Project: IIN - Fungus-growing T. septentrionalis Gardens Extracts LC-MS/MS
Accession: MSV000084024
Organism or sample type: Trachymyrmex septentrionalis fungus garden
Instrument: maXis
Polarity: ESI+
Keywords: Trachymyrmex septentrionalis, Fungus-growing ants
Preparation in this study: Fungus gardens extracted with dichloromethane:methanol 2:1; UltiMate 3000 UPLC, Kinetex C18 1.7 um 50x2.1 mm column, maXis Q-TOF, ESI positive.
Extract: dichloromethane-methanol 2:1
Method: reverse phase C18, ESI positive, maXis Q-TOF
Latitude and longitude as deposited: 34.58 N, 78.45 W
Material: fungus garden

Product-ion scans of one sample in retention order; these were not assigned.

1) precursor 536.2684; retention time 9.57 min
123.1178 / 9, 151.0598 / 9, 159.0823 / 9, 169.1095 / 10,
171.1202 / 15, 173.1132 / 15, 176.1615 / 11, 197.1370 / 16,
211.1472 / 9, 225.1306 / 11, 239.1418 / 10, 261.2191 / 16,
262.2257 / 12, 282.2760 / 13, 295.2066 / 100, 296.2127 / 37,
318.8015 / 23, 336.8092 / 12, 369.2784 / 30, 381.7972 / 16,
408.7943 / 18, 426.8034 / 9

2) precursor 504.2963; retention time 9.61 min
95.0846 / 4, 121.1027 / 3, 132.0912 / 3, 133.0882 / 3,
136.0830 / 3, 163.1531 / 6, 165.1684 / 3, 167.9945 / 100,
168.0891 / 3, 169.0003 / 13, 169.9904 / 9, 171.0176 / 3,
173.0086 / 3, 189.1627 / 3, 191.1436 / 3, 243.1738 / 3,
245.2217 / 3, 251.0517 / 12, 260.1260 / 3, 263.2428 / 9,
323.2264 / 4, 502.4346 / 3

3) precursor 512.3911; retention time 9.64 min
95.0688 / 15, 121.1003 / 16, 137.0404 / 46, 139.0468 / 19,
163.1144 / 14, 181.1530 / 12, 193.0985 / 19, 206.1033 / 17,
207.1190 / 100, 220.1142 / 16, 223.1635 / 20, 241.1009 / 14,
245.0969 / 18, 247.0618 / 16, 256.2541 / 15, 304.2181 / 15,
358.3062 / 13, 471.3510 / 16, 474.4292 / 22, 509.5005 / 17,
510.3759 / 16, 510.4666 / 15

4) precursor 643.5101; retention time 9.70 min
157.0979 / 3, 177.0874 / 100, 178.0918 / 7, 193.1205 / 48,
194.1199 / 11, 195.1301 / 2, 209.1485 / 2, 229.1468 / 2,
236.0975 / 3, 243.2053 / 3, 253.1488 / 2, 265.1772 / 6,
306.9541 / 2, 328.0851 / 4, 337.2351 / 45, 338.1690 / 3,
338.2427 / 11, 353.2603 / 5, 353.2955 / 3, 364.3602 / 6,
497.3793 / 25, 498.3783 / 5

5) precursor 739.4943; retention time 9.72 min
149.0341 / 14, 154.0945 / 15, 162.9705 / 13, 167.0578 / 12,
167.9930 / 12, 203.0607 / 21, 259.1147 / 14, 293.1938 / 11,
313.0938 / 13, 313.2739 / 14, 410.2558 / 12, 497.2990 / 13,
498.1785 / 17, 511.2607 / 28, 567.3211 / 33, 568.3180 / 22,
623.3838 / 35, 697.5116 / 12, 736.4612 / 20, 737.4146 / 15,
737.4868 / 19, 739.4900 / 100

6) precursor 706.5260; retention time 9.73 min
95.0870 / 29, 105.0385 / 35, 147.0764 / 25, 161.0938 / 27,
194.1152 / 26, 197.0981 / 26, 267.1819 / 26, 306.1303 / 38,
334.1338 / 25, 344.6872 / 27, 355.0800 / 31, 432.2950 / 26,
438.2832 / 58, 453.2195 / 25, 474.3159 / 36, 492.3339 / 54,
535.4722 / 29, 564.4979 / 30, 594.3964 / 32, 604.4722 / 41,
704.4833 / 69, 706.5198 / 100

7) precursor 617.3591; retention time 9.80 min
103.0021 / 7, 163.1286 / 7, 219.1742 / 100, 220.1764 / 15,
269.9445 / 7, 291.1037 / 11, 318.0763 / 12, 319.0619 / 7,
333.1112 / 28, 335.0876 / 8, 336.0860 / 8, 336.1208 / 19,
351.1182 / 31, 353.1206 / 8, 354.1453 / 11, 364.3604 / 7,
449.2303 / 7, 477.7618 / 12, 539.9953 / 20, 558.0309 / 9,
589.3195 / 8, 615.5836 / 10

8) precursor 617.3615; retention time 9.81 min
211.1510 / 7, 219.1717 / 100, 220.1771 / 20, 221.1792 / 7,
233.0524 / 9, 305.1346 / 8, 310.3185 / 9, 331.9561 / 8,
333.1058 / 10, 333.1222 / 11, 334.1230 / 11, 336.1166 / 26,
351.1208 / 32, 360.3341 / 9, 405.2138 / 8, 465.1049 / 7,
478.0063 / 7, 540.0225 / 9, 569.2565 / 9, 615.5698 / 9,
615.6220 / 14, 617.3531 / 12

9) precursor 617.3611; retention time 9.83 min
173.1050 / 6, 203.1120 / 7, 219.1743 / 100, 220.1818 / 7,
253.2003 / 6, 288.1234 / 6, 328.1305 / 7, 333.1097 / 15,
334.1115 / 9, 335.0984 / 12, 336.1441 / 9, 339.3513 / 11,
351.1330 / 10, 354.1331 / 12, 389.1615 / 6, 403.1627 / 7,
434.2522 / 6, 540.0062 / 24, 558.0168 / 7, 569.2881 / 9,
574.3820 / 6, 589.8202 / 6

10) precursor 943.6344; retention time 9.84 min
205.1013 / 2, 269.1370 / 2, 309.2602 / 3, 356.3248 / 2,
384.1478 / 2, 415.2317 / 3, 503.0377 / 2, 578.2211 / 2,
645.3608 / 4, 646.3140 / 3, 646.4022 / 3, 674.3661 / 2,
674.4279 / 2, 702.4210 / 3, 703.4073 / 2, 781.5977 / 2,
813.5203 / 2, 905.8151 / 3, 930.6422 / 2, 939.6187 / 2,
941.6235 / 2, 943.6340 / 100

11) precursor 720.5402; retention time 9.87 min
127.0608 / 6, 194.9962 / 7, 278.1376 / 13, 280.1640 / 6,
281.1562 / 6, 324.1403 / 14, 327.0768 / 12, 373.2538 / 6,
390.2657 / 8, 391.2645 / 7, 392.2848 / 11, 436.2811 / 9,
452.3035 / 11, 454.2834 / 6, 496.2977 / 36, 497.3078 / 6,
549.4023 / 9, 564.4231 / 6, 579.3683 / 8, 608.4172 / 38,
609.4252 / 14, 720.5379 / 100

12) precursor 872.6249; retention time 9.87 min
157.1239 / 5, 192.1450 / 4, 235.2486 / 6, 288.2016 / 4,
316.1716 / 5, 337.1281 / 3, 362.1626 / 9, 374.2111 / 4,
379.1740 / 3, 443.3752 / 3, 477.2458 / 3, 497.1974 / 5,
498.0181 / 3, 528.3373 / 4, 760.5137 / 8, 787.0566 / 3,
810.6010 / 3, 812.6097 / 5, 813.6136 / 3, 836.1023 / 5,
870.6190 / 17, 872.6250 / 100

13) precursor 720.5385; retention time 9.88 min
174.1666 / 6, 194.9980 / 11, 234.1495 / 16, 278.1433 / 13,
280.0819 / 7, 324.1375 / 22, 327.0759 / 24, 374.2801 / 8,
384.1750 / 8, 436.2724 / 23, 453.2334 / 11, 467.2524 / 15,
496.2884 / 31, 497.2967 / 12, 548.3932 / 10, 549.3918 / 8,
579.3745 / 10, 593.3762 / 9, 608.4189 / 64, 609.4147 / 15,
718.5117 / 8, 720.5466 / 100

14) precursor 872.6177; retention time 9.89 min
184.0822 / 7, 206.1166 / 5, 217.0673 / 4, 217.0926 / 4,
244.8696 / 5, 270.0617 / 5, 298.1385 / 6, 344.1499 / 6,
347.1723 / 6, 358.1628 / 6, 362.1581 / 15, 363.1630 / 7,
608.4213 / 5, 616.4880 / 5, 700.4738 / 5, 701.4999 / 6,
759.5115 / 5, 761.5093 / 6, 812.5891 / 12, 868.4205 / 5,
870.6012 / 15, 872.6257 / 100

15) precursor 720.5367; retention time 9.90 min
188.1388 / 8, 243.1190 / 11, 260.1314 / 13, 278.1429 / 12,
325.1599 / 8, 327.0803 / 18, 328.0771 / 7, 390.2675 / 13,
436.2747 / 8, 453.2977 / 9, 467.2372 / 10, 481.5442 / 9,
496.2937 / 12, 497.3054 / 12, 548.4050 / 11, 549.3978 / 8,
566.4021 / 10, 579.3550 / 10, 593.3828 / 9, 608.4211 / 46,
609.4253 / 18, 720.5421 / 100

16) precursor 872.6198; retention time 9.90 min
129.0720 / 5, 167.9944 / 6, 209.1569 / 4, 290.1626 / 5,
316.1467 / 5, 318.1232 / 5, 362.1729 / 12, 378.2767 / 4,
379.1576 / 4, 483.2930 / 4, 487.3065 / 6, 570.3687 / 5,
584.3973 / 4, 762.4672 / 4, 763.4222 / 4, 812.6046 / 9,
813.6166 / 6, 813.6643 / 5, 830.7505 / 4, 869.6835 / 5,
870.6116 / 13, 872.6309 / 100

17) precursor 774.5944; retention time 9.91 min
168.0677 / 9, 219.1770 / 44, 249.0767 / 19, 267.0864 / 18,
299.0565 / 13, 379.2029 / 9, 456.3088 / 10, 511.2943 / 12,
511.3551 / 100, 512.3540 / 30, 512.4053 / 14, 513.3591 / 12,
555.4105 / 18, 567.4453 / 10, 593.3636 / 17, 664.4193 / 10,
703.4744 / 10, 717.5197 / 13, 718.5428 / 10, 719.5330 / 11,
756.1600 / 16, 774.5868 / 90

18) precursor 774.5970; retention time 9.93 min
95.0826 / 8, 133.0996 / 9, 186.0862 / 9, 203.1423 / 18,
204.0854 / 8, 219.1736 / 59, 221.0815 / 14, 265.0720 / 9,
293.1894 / 23, 306.2018 / 9, 455.2925 / 9, 511.3564 / 46,
512.3585 / 35, 513.3738 / 16, 553.4009 / 14, 554.4105 / 14,
555.4246 / 28, 603.3934 / 13, 719.5153 / 14, 734.5036 / 9,
772.5424 / 10, 774.5933 / 100

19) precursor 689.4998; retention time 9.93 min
153.0913 / 10, 169.0984 / 8, 183.1250 / 11, 187.0759 / 10,
193.1628 / 13, 201.1416 / 8, 226.9485 / 7, 253.1141 / 7,
257.2021 / 7, 267.1672 / 10, 371.2762 / 9, 479.2284 / 9,
503.3248 / 10, 577.2641 / 9, 577.3716 / 60, 578.3732 / 12,
581.3853 / 9, 686.5294 / 7, 687.3130 / 8, 687.4984 / 12,
687.5434 / 15, 689.5008 / 100

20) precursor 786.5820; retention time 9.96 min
184.0716 / 20, 191.0925 / 4, 274.1001 / 4, 286.1526 / 4,
301.1304 / 5, 313.1827 / 4, 327.2890 / 4, 348.1872 / 5,
353.2336 / 7, 362.2051 / 6, 376.1739 / 9, 460.3062 / 4,
485.1147 / 4, 672.4496 / 8, 674.4538 / 11, 674.4961 / 4,
675.4799 / 4, 698.0710 / 4, 742.5070 / 4, 783.2249 / 6,
784.5675 / 13, 786.5865 / 100

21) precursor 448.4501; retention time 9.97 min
97.1000 / 25, 100.0749 / 17, 100.1053 / 17, 114.1511 / 21,
122.1070 / 19, 153.1251 / 31, 165.1607 / 20, 167.1858 / 21,
170.1557 / 17, 182.1504 / 24, 192.1421 / 17, 219.0578 / 17,
277.0706 / 17, 282.9493 / 17, 285.1948 / 16, 324.3576 / 17,
325.2028 / 17, 328.0637 / 16, 366.3562 / 17, 390.3140 / 17,
446.4479 / 34, 448.4493 / 100

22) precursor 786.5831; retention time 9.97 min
175.1474 / 7, 299.2439 / 16, 327.2952 / 10, 375.7725 / 5,
405.1768 / 5, 407.3675 / 5, 502.7523 / 5, 551.4993 / 12,
562.3307 / 10, 563.2196 / 8, 563.3330 / 6, 619.5546 / 6,
667.5000 / 6, 672.4571 / 9, 673.4454 / 10, 674.4694 / 11,
675.4524 / 6, 710.5652 / 6, 743.5034 / 5, 783.5344 / 5,
784.5831 / 19, 786.5869 / 100

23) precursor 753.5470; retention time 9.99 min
97.1036 / 1, 125.1355 / 2, 145.0475 / 4, 149.1335 / 2,
245.2338 / 2, 251.0908 / 2, 278.1288 / 3, 299.1327 / 2,
299.2249 / 1, 299.2669 / 3, 300.1220 / 1, 305.1164 / 2,
327.2961 / 3, 461.2979 / 4, 483.2888 / 12, 484.2866 / 4,
510.4317 / 1, 511.3236 / 10, 512.3168 / 7, 578.5854 / 2,
734.3953 / 2, 753.5454 / 100

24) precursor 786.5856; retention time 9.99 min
181.1525 / 4, 184.0756 / 4, 223.0572 / 3, 229.1518 / 4,
299.2528 / 12, 308.2888 / 3, 327.2889 / 11, 346.1746 / 3,
398.1227 / 3, 429.1810 / 4, 429.2140 / 4, 455.2058 / 4,
530.2085 / 3, 551.5144 / 8, 562.3329 / 9, 673.4486 / 8,
674.4481 / 10, 674.5227 / 4, 678.4417 / 4, 783.5782 / 5,
784.5551 / 20, 786.5844 / 100

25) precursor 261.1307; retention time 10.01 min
95.0633 / 10, 167.0877 / 9, 173.9388 / 9, 174.8788 / 10,
177.9442 / 11, 178.0055 / 6, 190.9806 / 7, 191.8772 / 8,
192.8721 / 5, 205.1015 / 10, 220.8845 / 6, 235.8839 / 5,
261.1326 / 100

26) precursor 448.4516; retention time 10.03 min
100.1213 / 19, 117.9576 / 14, 121.1074 / 13, 135.0790 / 15,
157.1361 / 14, 163.1541 / 19, 195.1754 / 13, 198.2311 / 11,
205.2030 / 18, 212.2015 / 19, 237.0890 / 16, 253.2342 / 14,
266.2954 / 18, 267.2088 / 15, 272.9742 / 15, 339.2178 / 12,
366.3716 / 18, 373.1826 / 13, 390.2893 / 13, 401.4435 / 21,
403.3248 / 14, 448.4521 / 100

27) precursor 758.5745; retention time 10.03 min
162.9837 / 10, 282.0217 / 10, 290.1218 / 22, 308.2060 / 9,
308.2867 / 10, 431.2618 / 22, 461.3029 / 10, 483.2758 / 10,
515.3790 / 14, 552.7927 / 10, 561.3818 / 12, 627.4585 / 12,
645.4479 / 18, 646.4652 / 13, 689.4818 / 15, 691.4910 / 18,
692.5052 / 9, 754.5493 / 15, 755.5600 / 10, 756.4862 / 14,
756.9841 / 10, 758.5691 / 100

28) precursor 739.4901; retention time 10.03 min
105.0739 / 60, 159.9386 / 48, 163.0460 / 45, 200.9712 / 48,
231.1358 / 54, 240.0948 / 45, 243.1619 / 41, 263.2348 / 38,
281.1481 / 39, 308.2883 / 35, 391.2651 / 38, 392.2611 / 63,
393.3719 / 44, 418.1484 / 41, 480.3554 / 42, 524.4119 / 36,
543.2330 / 38, 585.2881 / 47, 701.4261 / 37, 710.4941 / 36,
736.4435 / 61, 736.5006 / 100

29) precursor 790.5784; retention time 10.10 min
110.1130 / 8, 137.1296 / 8, 166.0619 / 8, 207.1298 / 8,
208.1141 / 9, 292.2438 / 14, 323.2250 / 8, 407.2248 / 8,
410.1741 / 7, 436.2554 / 9, 529.4656 / 8, 533.7508 / 10,
593.4013 / 9, 634.1119 / 8, 679.4508 / 10, 754.5398 / 8,
786.5818 / 20, 787.0037 / 9, 787.5822 / 26, 788.0667 / 9,
788.5964 / 10, 790.5789 / 100

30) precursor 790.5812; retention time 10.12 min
121.0206 / 7, 157.1200 / 7, 266.9484 / 7, 285.2274 / 12,
298.9709 / 9, 333.2100 / 7, 432.4384 / 7, 458.2501 / 8,
463.0526 / 7, 551.4962 / 9, 577.3207 / 8, 679.4642 / 7,
716.9598 / 9, 758.0283 / 9, 786.5668 / 10, 786.5967 / 12,
787.0589 / 7, 787.5923 / 10, 788.0884 / 8, 788.6284 / 7,
788.7256 / 9, 790.5818 / 100

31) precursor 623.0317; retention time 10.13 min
246.9195 / 6, 289.9391 / 7, 290.9308 / 7, 331.9552 / 18,
333.9522 / 8, 349.9668 / 8, 351.9653 / 12, 353.9533 / 7,
391.9735 / 7, 393.9718 / 32, 395.9662 / 6, 413.9765 / 11,
415.9713 / 13, 455.9841 / 24, 457.9801 / 8, 475.9910 / 29,
477.9869 / 34, 478.9863 / 8, 540.0048 / 97, 541.0031 / 16,
558.0190 / 24, 623.0304 / 100

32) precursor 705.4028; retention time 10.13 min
172.0724 / 3, 179.1137 / 4, 191.0048 / 4, 240.1306 / 4,
286.1470 / 4, 317.1327 / 5, 323.1794 / 4, 330.1691 / 4,
341.0360 / 3, 355.0796 / 4, 373.2777 / 5, 533.3884 / 4,
546.4634 / 4, 566.4395 / 3, 581.3735 / 6, 595.3375 / 4,
645.5082 / 7, 646.0114 / 4, 701.4839 / 4, 703.4192 / 5,
703.4775 / 13, 705.3957 / 100

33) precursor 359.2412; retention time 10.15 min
278.0719 / 8, 356.2888 / 9, 357.1664 / 7, 359.2396 / 100

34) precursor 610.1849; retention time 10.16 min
147.0645 / 19, 149.0439 / 12, 167.0573 / 49, 221.0859 / 32,
239.0987 / 46, 240.0936 / 17, 266.9967 / 22, 267.9956 / 19,
269.0006 / 11, 281.0479 / 32, 282.0596 / 17, 283.0296 / 11,
285.0130 / 56, 299.0604 / 63, 310.3064 / 11, 344.9796 / 14,
355.0710 / 100, 356.0702 / 61, 357.0649 / 21, 400.9871 / 35,
401.9831 / 13, 415.0364 / 15

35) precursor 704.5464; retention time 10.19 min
226.1224 / 19, 245.1207 / 19, 263.1307 / 13, 276.1678 / 34,
286.1456 / 33, 287.1466 / 16, 304.1533 / 51, 305.1609 / 13,
322.1666 / 100, 323.1676 / 17, 350.1578 / 47, 351.1640 / 13,
434.2942 / 54, 435.2879 / 12, 462.2820 / 36, 480.3069 / 15,
546.4086 / 14, 574.4103 / 20, 591.3929 / 12, 592.4299 / 27,
619.3056 / 14, 702.4334 / 12

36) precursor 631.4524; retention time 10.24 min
117.9604 / 19, 126.9731 / 10, 167.9960 / 7, 189.0204 / 9,
231.0962 / 10, 257.0876 / 7, 266.1769 / 8, 290.9990 / 7,
292.9313 / 9, 297.2797 / 9, 330.0652 / 9, 361.2802 / 7,
419.1344 / 8, 478.9853 / 8, 548.0643 / 7, 563.3753 / 7,
563.4598 / 100, 564.4589 / 41, 590.4611 / 9, 622.0616 / 12,
629.3967 / 7, 629.4627 / 21

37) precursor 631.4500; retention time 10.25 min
110.0704 / 5, 125.9963 / 5, 167.1008 / 5, 185.1107 / 6,
249.1255 / 5, 306.2767 / 6, 325.1912 / 5, 333.3404 / 4,
363.1778 / 5, 392.9982 / 5, 394.2116 / 6, 563.4652 / 100,
564.4685 / 34, 565.4863 / 6, 589.4389 / 26, 591.4528 / 4,
622.0346 / 8, 628.4389 / 4, 628.4762 / 4, 628.5810 / 4,
628.7517 / 5, 629.4623 / 38

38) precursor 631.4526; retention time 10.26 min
115.9652 / 6, 163.0779 / 6, 167.9951 / 4, 193.1011 / 6,
217.0448 / 6, 314.2692 / 4, 415.9763 / 6, 418.9621 / 4,
449.2860 / 9, 563.4628 / 100, 564.4670 / 57, 565.4637 / 6,
565.4880 / 6, 585.3976 / 9, 589.4629 / 9, 590.4366 / 6,
622.0260 / 23, 623.0989 / 7, 624.0347 / 5, 629.4571 / 33,
629.5547 / 7, 629.6251 / 8

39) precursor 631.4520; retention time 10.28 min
167.9932 / 7, 185.0070 / 8, 220.0564 / 7, 302.1455 / 10,
423.1395 / 9, 449.2738 / 11, 462.4129 / 7, 477.9913 / 8,
561.3098 / 9, 563.4601 / 100, 564.4716 / 49, 565.4756 / 7,
566.4576 / 9, 578.3673 / 7, 590.3323 / 8, 590.4404 / 9,
591.4380 / 7, 593.3300 / 7, 622.0167 / 21, 624.0334 / 8,
629.4490 / 35, 629.5337 / 10

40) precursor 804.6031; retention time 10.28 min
119.0837 / 16, 124.0865 / 18, 127.1140 / 15, 145.0597 / 19,
157.1199 / 20, 208.9133 / 14, 215.1422 / 17, 322.0390 / 15,
378.2410 / 15, 393.0507 / 23, 458.2442 / 18, 492.3326 / 17,
534.3386 / 13, 604.4399 / 20, 647.9800 / 19, 692.3991 / 16,
733.5198 / 15, 755.3667 / 13, 762.5350 / 13, 801.5413 / 17,
802.5129 / 22, 804.6096 / 100

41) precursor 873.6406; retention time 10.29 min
102.0505 / 10, 273.1291 / 17, 307.2743 / 8, 319.1732 / 11,
469.0810 / 7, 482.3364 / 13, 565.4578 / 14, 587.3250 / 8,
589.2763 / 9, 628.4897 / 10, 647.5671 / 11, 651.4504 / 13,
652.4671 / 14, 704.5825 / 10, 705.3075 / 8, 747.4089 / 11,
759.6464 / 18, 768.5304 / 9, 839.3813 / 10, 846.6609 / 9,
872.1180 / 6, 873.6469 / 100

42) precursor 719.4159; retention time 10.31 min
139.0358 / 52, 176.9880 / 50, 194.9991 / 76, 219.1769 / 47,
254.1485 / 47, 259.0201 / 41, 287.2169 / 47, 461.3142 / 46,
495.2785 / 59, 496.2749 / 45, 522.7976 / 61, 551.3419 / 97,
554.4166 / 58, 572.8659 / 52, 609.4400 / 41, 651.4292 / 100,
652.4398 / 60, 657.4893 / 48, 663.3686 / 52, 663.4083 / 52,
663.4633 / 54, 680.0511 / 44

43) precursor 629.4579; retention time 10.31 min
115.0891 / 7, 210.1882 / 7, 265.0563 / 6, 307.2489 / 5,
309.1217 / 5, 310.1306 / 4, 328.2154 / 5, 329.0324 / 6,
351.2972 / 7, 356.9975 / 5, 369.0144 / 4, 449.2795 / 12,
474.3020 / 5, 477.4494 / 4, 529.4688 / 6, 563.4628 / 23,
564.4730 / 5, 569.3632 / 5, 571.4873 / 6, 589.4180 / 7,
627.4688 / 5, 629.4532 / 100

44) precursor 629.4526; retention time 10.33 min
114.0554 / 8, 133.1017 / 9, 139.0389 / 8, 183.0250 / 9,
187.0290 / 8, 208.1743 / 8, 218.8943 / 7, 241.0476 / 7,
289.1958 / 6, 296.3264 / 6, 339.3309 / 7, 375.0003 / 6,
495.2019 / 7, 497.4631 / 6, 532.9602 / 6, 563.4660 / 13,
589.4307 / 8, 590.4067 / 8, 590.4344 / 8, 613.5955 / 6,
626.4833 / 6, 629.4535 / 100

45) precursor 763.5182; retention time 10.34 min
97.0746 / 7, 100.1074 / 7, 101.0699 / 100, 101.1038 / 10,
102.1236 / 16, 243.0960 / 7, 248.2060 / 7, 352.1426 / 10,
491.9774 / 7, 509.3608 / 9, 556.4331 / 8, 590.9684 / 9,
592.1941 / 6, 631.2541 / 9, 648.5620 / 6, 664.3268 / 17,
665.3354 / 10, 666.3898 / 9, 675.7431 / 7, 719.3736 / 12,
759.4541 / 7, 760.6081 / 7

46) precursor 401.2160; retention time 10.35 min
126.9669 / 18, 246.0877 / 32, 248.0700 / 16, 249.0711 / 14,
264.1054 / 31, 278.9671 / 19, 297.1026 / 16, 307.9067 / 15,
317.1213 / 19, 317.2289 / 16, 337.9701 / 15, 339.9918 / 16,
347.9847 / 17, 349.0138 / 21, 352.6789 / 100, 353.1861 / 95,
353.6746 / 97, 354.1812 / 26, 354.6719 / 22, 360.1729 / 15,
381.2195 / 21, 390.7209 / 16

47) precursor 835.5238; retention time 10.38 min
158.9643 / 10, 173.0322 / 5, 173.0795 / 100, 174.0830 / 6,
176.1222 / 7, 203.0701 / 5, 233.1609 / 5, 273.2369 / 7,
353.0081 / 7, 355.0689 / 6, 359.0173 / 5, 360.0252 / 6,
364.3060 / 5, 367.1183 / 4, 372.0731 / 5, 397.2099 / 5,
551.3295 / 9, 686.4376 / 11, 767.4267 / 6, 767.5608 / 21,
770.5870 / 5, 832.6286 / 4

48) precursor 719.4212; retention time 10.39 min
151.0435 / 7, 195.0012 / 9, 286.2261 / 6, 422.2323 / 7,
424.2884 / 5, 439.2024 / 11, 475.3018 / 6, 495.2626 / 39,
496.2484 / 6, 496.2917 / 6, 551.3298 / 27, 552.3502 / 8,
606.4135 / 5, 607.3917 / 47, 608.3820 / 14, 651.4244 / 13,
663.4651 / 12, 677.4094 / 6, 700.4886 / 5, 716.6484 / 7,
717.4908 / 8, 719.4132 / 100

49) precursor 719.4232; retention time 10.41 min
195.0026 / 28, 259.2393 / 6, 282.1183 / 6, 495.2780 / 14,
551.3270 / 10, 552.3387 / 8, 560.4703 / 7, 581.9388 / 7,
607.3957 / 32, 608.3809 / 8, 608.4217 / 6, 619.3074 / 6,
651.4724 / 8, 653.3781 / 7, 663.4334 / 17, 663.7071 / 6,
664.4531 / 8, 703.6080 / 6, 716.5052 / 7, 717.4560 / 9,
717.5449 / 8, 719.4216 / 100

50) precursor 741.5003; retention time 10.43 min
167.9971 / 8, 170.0902 / 12, 173.1504 / 11, 195.0080 / 6,
198.9708 / 9, 270.9175 / 6, 285.1952 / 9, 314.3233 / 9,
370.1974 / 6, 411.4159 / 7, 474.3498 / 6, 497.2289 / 6,
527.4258 / 7, 591.4149 / 7, 593.3713 / 13, 677.0107 / 7,
696.4694 / 9, 697.4418 / 7, 737.6230 / 7, 739.3287 / 7,
739.4670 / 14, 741.5096 / 100

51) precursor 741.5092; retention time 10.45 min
101.0570 / 5, 167.9899 / 5, 177.1815 / 5, 195.0046 / 6,
198.9586 / 5, 240.0910 / 5, 263.0624 / 4, 269.0451 / 4,
408.3040 / 4, 463.8448 / 6, 547.1935 / 4, 685.5765 / 5,
686.1514 / 5, 697.4351 / 10, 697.4724 / 7, 698.4166 / 6,
738.4616 / 4, 739.1703 / 5, 739.4632 / 8, 739.5417 / 11,
739.6130 / 7, 741.5053 / 100

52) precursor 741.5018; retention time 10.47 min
170.9903 / 3, 184.0710 / 3, 194.9987 / 3, 198.9754 / 3,
219.9199 / 3, 261.9474 / 3, 273.0602 / 4, 311.2846 / 3,
354.2817 / 4, 386.1645 / 3, 396.2134 / 3, 456.9875 / 3,
498.2381 / 3, 508.9969 / 4, 542.3607 / 3, 673.4243 / 3,
677.5527 / 4, 697.4297 / 5, 703.4588 / 3, 718.4570 / 3,
739.4719 / 3, 741.5087 / 100

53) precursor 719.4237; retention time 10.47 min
106.9678 / 12, 119.0765 / 8, 151.1512 / 7, 195.0040 / 13,
195.0222 / 7, 233.2077 / 8, 300.2305 / 7, 432.1610 / 9,
439.1852 / 10, 451.1211 / 7, 495.2746 / 8, 523.4691 / 9,
548.9095 / 8, 551.3273 / 9, 551.3692 / 7, 607.3862 / 7,
615.4627 / 7, 634.3942 / 9, 678.9536 / 7, 717.4628 / 24,
717.5304 / 7, 719.4157 / 100

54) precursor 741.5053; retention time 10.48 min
107.9621 / 3, 135.1183 / 4, 192.1271 / 2, 200.0673 / 2,
207.1503 / 3, 216.9236 / 3, 240.1726 / 3, 241.0864 / 3,
353.2502 / 2, 359.2040 / 3, 441.3245 / 3, 467.2923 / 3,
484.1972 / 3, 524.4734 / 2, 575.3814 / 2, 685.4783 / 2,
687.4346 / 3, 697.4290 / 4, 698.2791 / 2, 698.9708 / 3,
739.4342 / 3, 741.5085 / 100

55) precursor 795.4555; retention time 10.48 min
187.1450 / 8, 301.9756 / 11, 345.2499 / 10, 349.2156 / 7,
373.2242 / 7, 395.3087 / 7, 408.3745 / 8, 439.1901 / 7,
480.3342 / 8, 513.0121 / 10, 513.9939 / 10, 553.0280 / 7,
562.3228 / 8, 589.4808 / 9, 607.3848 / 9, 621.4164 / 9,
629.4296 / 7, 634.6146 / 7, 712.5125 / 7, 793.4824 / 20,
793.5164 / 12, 795.4467 / 100

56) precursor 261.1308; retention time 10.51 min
130.9736 / 5, 144.0893 / 8, 161.0985 / 9, 176.1201 / 11,
180.1134 / 6, 184.0996 / 5, 195.9554 / 11, 210.8728 / 7,
230.8713 / 12, 231.1506 / 10, 261.1335 / 100

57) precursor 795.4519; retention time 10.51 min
149.1379 / 36, 193.0816 / 35, 216.9176 / 37, 251.1879 / 32,
260.1671 / 65, 293.0500 / 33, 311.0634 / 51, 316.1646 / 37,
482.7469 / 31, 551.3145 / 73, 579.3751 / 47, 593.3618 / 40,
606.5437 / 32, 625.2725 / 43, 628.2255 / 41, 655.4351 / 36,
710.3360 / 49, 749.2355 / 34, 755.4941 / 67, 791.5182 / 52,
793.4653 / 40, 793.5181 / 100

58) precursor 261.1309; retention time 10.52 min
136.9170 / 6, 149.1062 / 15, 163.1430 / 17, 176.0579 / 8,
191.1148 / 4, 218.1551 / 7, 259.1891 / 9, 261.1299 / 100

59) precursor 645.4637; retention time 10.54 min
95.0872 / 14, 100.0770 / 15, 123.1189 / 22, 135.1189 / 22,
148.0782 / 13, 169.0217 / 11, 173.0592 / 11, 183.1115 / 11,
213.1687 / 13, 225.0806 / 24, 256.1802 / 13, 273.1362 / 11,
335.2651 / 11, 385.9772 / 14, 451.0410 / 12, 503.3987 / 11,
532.3560 / 10, 577.4809 / 100, 578.4807 / 47, 583.9741 / 10,
589.3718 / 16, 642.4843 / 13

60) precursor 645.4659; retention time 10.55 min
95.0806 / 6, 109.1048 / 10, 121.1006 / 6, 146.1085 / 7,
161.1386 / 6, 162.9639 / 9, 173.1335 / 7, 199.1122 / 6,
201.1653 / 5, 223.1059 / 8, 251.0970 / 8, 287.1512 / 7,
307.1784 / 7, 327.2281 / 5, 387.0553 / 7, 397.1604 / 6,
485.4909 / 7, 559.5253 / 6, 577.4772 / 100, 578.4822 / 32,
579.4827 / 15, 642.5034 / 7

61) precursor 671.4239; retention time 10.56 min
115.9633 / 13, 203.1465 / 14, 241.1003 / 8, 247.1638 / 11,
257.0948 / 8, 269.1196 / 10, 295.1594 / 13, 339.1716 / 11,
412.9189 / 9, 472.9926 / 15, 505.2044 / 10, 570.3394 / 15,
587.2727 / 10, 591.3886 / 9, 667.7717 / 21, 668.1154 / 9,
668.3981 / 8, 668.4850 / 9, 668.5452 / 15, 669.5219 / 9,
669.9178 / 11, 671.4207 / 100

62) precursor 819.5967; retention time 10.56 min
163.1479 / 12, 189.1303 / 9, 262.1122 / 11, 266.9986 / 11,
267.0836 / 15, 321.1919 / 14, 342.2205 / 21, 465.2072 / 12,
562.9889 / 14, 662.3414 / 14, 665.4059 / 13, 669.3777 / 11,
683.2922 / 14, 708.4469 / 10, 761.3152 / 13, 779.1310 / 9,
795.9401 / 11, 817.0472 / 12, 817.5007 / 16, 817.5845 / 13,
818.0928 / 10, 819.5895 / 100

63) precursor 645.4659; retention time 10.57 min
95.0912 / 13, 105.0745 / 8, 121.1057 / 8, 123.1161 / 9,
137.1053 / 10, 147.1190 / 9, 149.1399 / 10, 173.1288 / 10,
195.0840 / 7, 207.0867 / 9, 232.0887 / 7, 251.1075 / 7,
257.0673 / 6, 271.0133 / 7, 577.4195 / 11, 577.4788 / 100,
578.4850 / 52, 579.1942 / 8, 579.4939 / 10, 580.3700 / 7,
601.4122 / 9, 607.1497 / 6
